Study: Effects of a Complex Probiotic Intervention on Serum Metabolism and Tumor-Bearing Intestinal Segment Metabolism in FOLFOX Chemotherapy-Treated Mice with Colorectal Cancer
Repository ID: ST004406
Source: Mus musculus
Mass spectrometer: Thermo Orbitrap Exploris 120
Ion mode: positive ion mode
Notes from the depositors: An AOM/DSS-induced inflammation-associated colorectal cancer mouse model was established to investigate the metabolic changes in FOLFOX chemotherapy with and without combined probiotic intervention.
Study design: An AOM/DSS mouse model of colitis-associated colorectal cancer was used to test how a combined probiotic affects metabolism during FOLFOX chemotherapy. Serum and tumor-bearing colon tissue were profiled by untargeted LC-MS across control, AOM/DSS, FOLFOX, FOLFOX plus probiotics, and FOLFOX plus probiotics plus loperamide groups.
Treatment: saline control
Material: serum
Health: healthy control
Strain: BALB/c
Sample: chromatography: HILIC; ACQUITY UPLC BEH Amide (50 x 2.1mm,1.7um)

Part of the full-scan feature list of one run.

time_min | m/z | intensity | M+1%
3.36 | 592.452 | 2.3e6 | -
3.36 | 1160.914 | 2.0e6 | -
3.36 | 973.448 | 1.9e6 | 104
3.36 | 1014.448 | 1.8e6 | -
3.36 | 1194.997 | 1.7e6 | -
3.36 | 1166.474 | 1.5e6 | -
3.36 | 1148.930 | 1.4e6 | -
3.36 | 1055.450 | 1.3e6 | 110
3.36 | 1137.454 | 1.2e6 | -
3.36 | 1178.455 | 1.1e6 | -
3.36 | 269.028 | 1.1e6 | -
3.36 | 89.883 | 7.8e5 | -
3.37 | 704.952 | 3.2e6 | 22
3.37 | 1078.910 | 2.8e6 | -
3.37 | 768.439 | 2.8e6 | -
3.37 | 686.436 | 2.7e6 | -
3.37 | 809.441 | 2.7e6 | 133
3.37 | 873.902 | 2.6e6 | -
3.37 | 540.948 | 2.6e6 | 19
3.37 | 727.438 | 2.5e6 | 130
3.37 | 996.907 | 2.3e6 | -
3.37 | 551.451 | 2.3e6 | 42
3.37 | 984.926 | 2.2e6 | -
3.37 | 645.434 | 2.2e6 | 121
3.37 | 1025.928 | 2.0e6 | -
3.37 | 1037.909 | 1.9e6 | -
3.37 | 955.905 | 1.9e6 | 32
3.37 | 739.419 | 1.7e6 | 57
3.37 | 974.923 | 1.7e6 | -
3.37 | 604.433 | 1.6e6 | 37
3.37 | 458.945 | 1.5e6 | -
3.37 | 862.423 | 1.3e6 | -
3.37 | 821.421 | 1.2e6 | -
3.37 | 563.431 | 1.2e6 | -
3.37 | 903.423 | 1.2e6 | -
3.37 | 698.416 | 1.2e6 | -
3.37 | 522.430 | 1.1e6 | -
3.37 | 952.941 | 1.1e6 | -
3.37 | 870.939 | 1.1e6 | -
3.37 | 766.929 | 1.1e6 | -
3.37 | 657.415 | 1.1e6 | -
3.37 | 1026.429 | 1.1e6 | -
3.37 | 71.660 | 1.0e6 | -
3.37 | 892.922 | 9.9e5 | -
3.37 | 80.771 | 9.0e5 | -
3.37 | 469.448 | 7.7e5 | -
3.37 | 542.927 | 6.2e5 | -
3.37 | 301.141 | 4.8e5 | -
3.38 | 574.910 | 3.3e6 | -
3.38 | 728.912 | 3.0e6 | 22
3.38 | 810.915 | 2.9e6 | 22
3.38 | 492.907 | 2.9e6 | -
3.38 | 709.895 | 2.9e6 | -
3.38 | 791.898 | 2.7e6 | 30
3.38 | 627.892 | 2.6e6 | -
3.38 | 844.881 | 2.2e6 | -
3.38 | 646.911 | 2.1e6 | -
3.38 | 684.925 | 2.0e6 | -
3.38 | 462.031 | 2.0e6 | -
3.38 | 680.874 | 1.9e6 | -
3.38 | 545.889 | 1.8e6 | -
3.38 | 639.873 | 1.7e6 | -
3.38 | 885.882 | 1.6e6 | -
3.38 | 721.876 | 1.6e6 | -
3.38 | 803.879 | 1.3e6 | -
3.38 | 463.886 | 1.3e6 | -
3.38 | 856.861 | 1.3e6 | -
3.38 | 451.906 | 1.3e6 | -
3.38 | 733.856 | 1.1e6 | -
3.38 | 730.893 | 1.1e6 | -
3.38 | 481.428 | 1.1e6 | -
3.38 | 624.929 | 1.0e6 | -
3.38 | 376.942 | 1.0e6 | -
3.38 | 706.931 | 1.0e6 | -
3.38 | 834.878 | 9.0e5 | -
3.38 | 534.411 | 9.0e5 | -
3.38 | 894.900 | 8.8e5 | -
3.38 | 575.412 | 6.0e5 | -
3.38 | 460.924 | 5.0e5 | -
3.38 | 790.887 | 4.9e5 | -
3.38 | 916.882 | 4.8e5 | -
3.38 | 872.921 | 4.8e5 | -
3.40 | 321.986 | 2.1e6 | -
3.40 | 692.855 | 1.9e6 | -
3.40 | 598.872 | 1.6e6 | -
3.40 | 774.858 | 1.5e6 | -
3.40 | 557.870 | 1.4e6 | -
3.40 | 380.027 | 1.1e6 | -
3.40 | 564.909 | 1.0e6 | -
3.40 | 648.891 | 1.0e6 | -
3.40 | 812.896 | 1.0e6 | -
3.40 | 569.851 | 8.6e5 | -
3.40 | 752.875 | 8.4e5 | -
3.40 | 516.868 | 8.3e5 | -
3.40 | 663.835 | 8.3e5 | -
3.40 | 459.922 | 8.1e5 | -
3.40 | 361.979 | 7.7e5 | -
3.40 | 443.982 | 7.4e5 | -
3.40 | 475.867 | 7.2e5 | -
3.40 | 708.882 | 7.0e5 | -
3.40 | 670.872 | 5.2e5 | -
3.41 | 216.033 | 2.7e6 | -
3.41 | 422.050 | 2.6e6 | -
3.41 | 446.011 | 2.3e6 | -
3.41 | 404.001 | 1.8e6 | -
3.41 | 298.036 | 1.6e6 | -
3.41 | 504.053 | 1.6e6 | -
3.41 | 551.975 | 1.6e6 | -
3.41 | 210.956 | 1.5e6 | -
3.41 | 610.852 | 1.3e6 | -
3.41 | 626.884 | 9.0e5 | -
3.41 | 652.846 | 7.5e5 | -
3.41 | 482.906 | 5.1e5 | -
3.41 | 128.959 | 5.0e5 | -
3.41 | 664.824 | 4.0e5 | -
3.41 | 732.878 | 3.7e5 | -
3.41 | 665.817 | 3.0e5 | -
3.42 | 321.997 | 2.6e6 | -
3.42 | 90.055 | 2.0e6 | -
3.42 | 282.005 | 1.9e6 | -
3.42 | 387.969 | 1.8e6 | -
3.42 | 544.881 | 1.2e6 | -
3.42 | 469.972 | 1.2e6 | -
3.42 | 133.074 | 9.8e5 | -
3.42 | 541.819 | 6.9e5 | -
3.42 | 427.964 | 6.4e5 | -
3.42 | 588.870 | 6.4e5 | -
3.42 | 575.937 | 5.9e5 | -
3.42 | 932.704 | 4.3e5 | -
3.42 | 566.888 | 4.0e5 | -
3.42 | 754.854 | 3.3e5 | -
3.42 | 466.841 | 3.0e5 | -
3.42 | 605.793 | 2.9e5 | -
3.42 | 426.987 | 2.9e5 | -
3.42 | 672.852 | 2.8e5 | -
3.43 | 170.033 | 2.0e6 | -
3.43 | 528.849 | 1.6e6 | -
3.43 | 265.112 | 1.2e6 | -
3.43 | 400.903 | 1.1e6 | -
3.43 | 318.900 | 8.8e5 | -
3.43 | 129.957 | 7.8e5 | -
3.43 | 954.686 | 5.5e5 | -
3.43 | 506.868 | 4.7e5 | -
3.43 | 484.886 | 4.6e5 | -
3.43 | 718.798 | 4.4e5 | -
3.43 | 590.850 | 4.2e5 | -
3.43 | 740.780 | 4.2e5 | -
3.43 | 612.832 | 3.8e5 | -
3.43 | 687.799 | 3.7e5 | -
3.43 | 650.873 | 3.5e5 | -
3.43 | 667.793 | 3.4e5 | -
3.43 | 780.801 | 3.3e5 | -
3.43 | 499.828 | 3.2e5 | -
3.43 | 583.810 | 2.9e5 | -
3.43 | 462.903 | 2.9e5 | -
3.43 | 568.868 | 2.5e5 | -
3.43 | 824.761 | 2.5e5 | -
3.43 | 771.783 | 2.5e5 | -
3.43 | 709.784 | 2.2e5 | -
3.43 | 625.803 | 2.1e5 | -
3.43 | 329.007 | 2.0e5 | -
3.43 | 603.819 | 1.9e5 | -
3.43 | 335.927 | 1.9e5 | -
3.43 | 694.837 | 1.8e5 | -
3.43 | 756.837 | 1.7e5 | -
3.43 | 296.918 | 1.7e5 | -
3.43 | 247.004 | 1.4e5 | -
3.44 | 462.878 | 1.7e6 | -
3.44 | 552.810 | 1.2e6 | -
3.44 | 614.811 | 9.0e5 | -
3.44 | 120.102 | 8.6e5 | -
3.44 | 568.842 | 7.4e5 | -
3.44 | 782.775 | 6.8e5 | -
3.44 | 636.793 | 6.3e5 | 17
3.44 | 634.815 | 5.6e5 | -
3.44 | 102.091 | 5.6e5 | -
3.44 | 262.982 | 5.6e5 | -
3.44 | 720.775 | 4.4e5 | -
3.44 | 804.758 | 4.3e5 | -
3.44 | 126.103 | 4.1e5 | -
3.44 | 144.927 | 3.8e5 | -
3.44 | 802.780 | 3.4e5 | -
3.44 | 208.938 | 2.6e5 | -
3.44 | 650.842 | 2.5e5 | -
3.44 | 252.928 | 2.4e5 | -
3.44 | 656.801 | 2.3e5 | -
3.44 | 813.774 | 2.2e5 | -
3.44 | 855.768 | 2.0e5 | -
3.44 | 904.795 | 1.7e5 | -
3.44 | 630.868 | 1.6e5 | -
3.44 | 253.924 | 1.5e5 | -
3.44 | 736.831 | 1.3e5 | -
3.44 | 970.747 | 1.2e5 | -
3.45 | 424.864 | 1.5e6 | -
3.45 | 486.839 | 1.3e6 | -
3.45 | 176.128 | 1.1e6 | -
3.45 | 508.847 | 1.0e6 | 11
3.45 | 530.829 | 9.8e5 | -
3.45 | 676.811 | 9.5e5 | 11
3.45 | 592.829 | 9.4e5 | 13
